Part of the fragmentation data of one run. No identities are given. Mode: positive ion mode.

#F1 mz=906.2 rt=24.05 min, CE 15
50.8: 0.07
71.1: 0.09
73.0: 0.21
103.4: 0.08
117.8: 0.08
178.4: 0.12
186.3: 0.09
207.0: 0.18
221.1: 0.32
222.1: 0.07
267.0: 0.13
281.0: 0.52
283.0: 0.15
322.3: 0.08
327.0: 0.08
341.0: 0.99
342.0: 0.15
342.0: 0.15
343.1: 0.08
355.1: 1.00
356.1: 0.30
357.1: 0.10
398.6: 0.08
415.0: 0.10
426.9: 0.08
429.1: 0.41
430.1: 0.24
529.5: 0.11
535.8: 0.15
585.1: 0.08
667.4: 0.07
678.9: 0.09
709.5: 0.08
887.0: 0.09
902.7: 0.09
906.2: 0.14

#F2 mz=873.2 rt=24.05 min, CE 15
237.5: 0.49
288.7: 0.44
295.8: 0.61
311.0: 0.46
312.5: 0.35
329.1: 0.53
331.1: 0.37
419.2: 0.44
433.9: 0.45
444.1: 0.40
445.1: 0.46
446.0: 0.70
448.5: 1.00
453.0: 0.47
454.5: 0.37
488.2: 0.45
494.7: 0.44
499.0: 0.58
500.1: 0.41
509.7: 0.37
521.0: 0.36
524.3: 0.38
528.4: 0.39
538.2: 0.63
555.0: 0.56
577.5: 0.72
579.2: 0.53
588.2: 0.86
603.0: 0.36
607.8: 0.63
645.4: 0.83
704.0: 0.39
740.7: 0.49
770.1: 0.38
820.0: 0.38
826.0: 0.36

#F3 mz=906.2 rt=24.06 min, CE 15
147.1: 0.07
207.0: 0.21
208.0: 0.08
221.1: 0.32
221.1: 0.15
222.1: 0.26
227.0: 0.06
267.0: 0.19
280.4: 0.08
281.0: 0.07
281.0: 0.20
282.0: 0.12
282.1: 0.12
283.0: 0.11
327.0: 0.06
341.0: 0.68
342.0: 0.12
343.0: 0.15
355.1: 1.00
356.1: 0.23
357.1: 0.09
362.4: 0.07
401.0: 0.07
401.0: 0.08
402.9: 0.07
417.0: 0.07
429.1: 0.48
430.1: 0.14
431.1: 0.06
481.6: 0.13
503.1: 0.06
505.1: 0.07
804.8: 0.07
878.4: 0.07
906.2: 0.39
906.4: 0.07

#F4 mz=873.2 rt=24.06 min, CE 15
115.6: 0.25
125.1: 0.27
178.1: 0.52
179.0: 0.29
205.0: 0.45
279.7: 0.54
287.0: 0.25
317.0: 0.32
339.0: 0.36
342.5: 0.29
365.5: 0.47
365.5: 0.37
370.0: 0.31
397.2: 0.50
432.2: 0.38
448.0: 0.56
497.2: 0.57
525.0: 0.23
535.2: 0.38
551.0: 0.52
564.5: 0.60
583.6: 0.39
594.7: 1.00
603.5: 0.37
623.2: 0.27
641.4: 0.24
666.2: 0.23
672.4: 0.39
731.9: 0.42
780.2: 0.29
802.6: 0.27
821.1: 0.24
822.8: 0.32
842.8: 0.38
858.9: 0.30
863.1: 0.33

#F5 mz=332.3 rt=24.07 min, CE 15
53.8: 0.03
55.0: 0.03
65.0: 0.03
65.7: 0.04
75.9: 0.04
83.0: 0.03
91.1: 0.31
92.1: 0.09
92.5: 0.03
96.0: 0.02
97.0: 0.04
97.7: 0.04
120.3: 0.03
135.9: 0.03
137.0: 0.03
138.9: 0.09
145.8: 0.03
156.2: 0.04
157.0: 0.07
163.0: 0.04
184.5: 0.02
187.9: 0.03
191.0: 0.03
210.7: 0.03
215.2: 0.02
219.1: 0.02
221.1: 0.03
222.9: 0.04
224.2: 0.03
238.4: 0.03
240.3: 0.62
241.3: 0.17
261.1: 0.03
279.2: 0.05
296.7: 0.02
332.3: 1.00

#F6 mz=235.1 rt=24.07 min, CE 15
51.8: 0.35
106.3: 1.00
116.7: 0.63
148.7: 0.43
151.0: 0.63
152.9: 0.38
159.0: 0.43
166.7: 0.50
211.5: 0.48
235.1: 0.78

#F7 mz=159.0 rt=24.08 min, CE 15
62.9: 1.00
64.4: 0.47
65.4: 0.72
79.0: 0.60
107.2: 0.76
115.2: 0.72
117.0: 0.63
143.1: 0.47

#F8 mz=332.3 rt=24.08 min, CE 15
65.0: 0.01
70.1: 0.01
79.0: 0.01
91.1: 0.17
92.1: 0.02
106.5: 0.01
123.0: 0.02
124.0: 0.01
131.0: 0.01
138.9: 0.05
141.0: 0.01
159.0: 0.01
164.0: 0.01
183.0: 0.02
191.0: 0.02
195.0: 0.01
209.2: 0.01
212.8: 0.01
218.1: 0.01
219.0: 0.01
221.0: 0.01
227.2: 0.01
230.1: 0.01
240.3: 0.62
240.8: 0.01
241.3: 0.10
247.3: 0.02
260.8: 0.01
261.1: 0.01
280.0: 0.01
332.3: 1.00

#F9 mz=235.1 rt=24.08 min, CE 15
81.6: 0.26
138.9: 0.82
157.0: 0.28
163.3: 0.26
174.4: 0.28
207.1: 0.47
221.1: 0.40
235.1: 1.00

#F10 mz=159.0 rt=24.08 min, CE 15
80.6: 0.69
87.1: 0.58
117.0: 0.85
127.4: 1.00
150.3: 0.85

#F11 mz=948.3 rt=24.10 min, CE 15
56.2: 0.68
57.0: 0.60
72.1: 0.63
80.7: 0.75
80.9: 0.62
81.9: 0.66
88.7: 0.57
96.1: 0.79
96.4: 0.53
126.7: 0.88
142.4: 0.55
148.5: 0.55
205.3: 1.00
215.9: 0.56
224.4: 0.54
280.7: 0.59
287.4: 0.63
314.7: 0.54
349.5: 0.66
350.5: 0.75
418.4: 0.58
486.2: 0.78
516.0: 0.55
522.9: 0.56
542.8: 0.73
567.1: 0.82
571.7: 0.63
582.9: 0.62
663.9: 0.72
844.9: 0.63
859.6: 0.62
861.7: 0.63
872.4: 0.65
883.7: 0.79
894.9: 0.67
936.1: 0.60

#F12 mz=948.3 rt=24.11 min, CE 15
93.4: 0.45
252.0: 0.24
262.8: 0.24
268.7: 0.28
304.3: 0.39
304.6: 0.31
306.4: 0.33
327.1: 0.22
333.8: 0.40
389.2: 0.21
405.7: 0.28
434.6: 0.31
436.8: 0.26
502.2: 0.34
514.5: 0.22
541.4: 0.22
554.1: 0.22
565.8: 0.24
592.6: 0.24
625.7: 0.41
626.5: 0.25
644.2: 0.24
679.0: 0.30
686.6: 0.35
692.3: 0.41
722.0: 0.24
746.0: 0.25
757.3: 0.42
761.2: 1.00
792.4: 0.41
802.8: 0.22
897.4: 0.22
906.4: 0.22
906.8: 0.32
922.9: 0.26
941.2: 0.33

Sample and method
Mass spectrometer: Waters SYNAPT G2-S
